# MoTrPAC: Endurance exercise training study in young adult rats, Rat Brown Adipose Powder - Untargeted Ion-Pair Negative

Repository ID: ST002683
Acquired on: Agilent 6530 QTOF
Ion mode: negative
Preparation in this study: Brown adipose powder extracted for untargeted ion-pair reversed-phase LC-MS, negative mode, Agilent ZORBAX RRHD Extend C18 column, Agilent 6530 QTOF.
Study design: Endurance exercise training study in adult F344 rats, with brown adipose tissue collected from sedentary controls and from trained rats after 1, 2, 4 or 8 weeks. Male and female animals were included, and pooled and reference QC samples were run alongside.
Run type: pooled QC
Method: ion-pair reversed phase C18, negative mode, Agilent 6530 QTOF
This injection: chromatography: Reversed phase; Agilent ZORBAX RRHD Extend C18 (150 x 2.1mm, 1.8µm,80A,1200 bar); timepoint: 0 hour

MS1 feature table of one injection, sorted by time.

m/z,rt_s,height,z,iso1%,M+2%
531.272,891,1.0e4,1,37,-
580.191,891,5.6e3,-,-,-
535.241,891,4.7e3,-,-,-
665.166,891,4.2e3,-,-,-
323.187,891,4.2e3,-,-,-
758.411,891,3.0e3,-,-,-
627.229,891,2.9e3,-,-,-
685.274,891,2.7e3,-,-,-
388.181,891,2.3e3,-,-,-
659.343,891,2.3e3,-,-,-
225.186,892,8.3e3,-,-,-
556.192,892,5.6e3,-,-,-
843.312,892,4.1e3,1,62,-
640.282,892,4.1e3,-,-,-
468.240,892,3.8e3,-,-,-
605.246,892,3.8e3,-,-,-
641.170,892,3.8e3,-,-,-
414.264,892,3.7e3,-,-,-
818.501,892,3.6e3,1,55,-
734.409,892,3.3e3,-,-,-
979.493,892,3.2e3,1,60,-
295.227,892,3.1e3,-,-,-
307.194,892,3.1e3,-,-,-
776.453,892,2.6e3,-,-,-
998.287,892,2.6e3,-,-,-
726.147,892,2.6e3,-,-,-
637.362,892,2.4e3,-,-,-
810.238,892,2.1e3,-,-,-
976.306,893,9.3e3,1,41,19
651.376,893,8.0e3,1,47,-
592.251,893,7.7e3,-,-,-
378.156,893,7.5e3,-,-,-
407.188,893,6.9e3,-,-,-
673.358,893,6.3e3,1,58,19
739.281,893,5.8e3,-,-,-
645.308,893,4.4e3,-,-,-
758.335,893,4.2e3,1,50,-
928.289,893,3.3e3,1,31,-
669.296,893,3.2e3,-,-,-
833.463,893,2.9e3,-,-,-
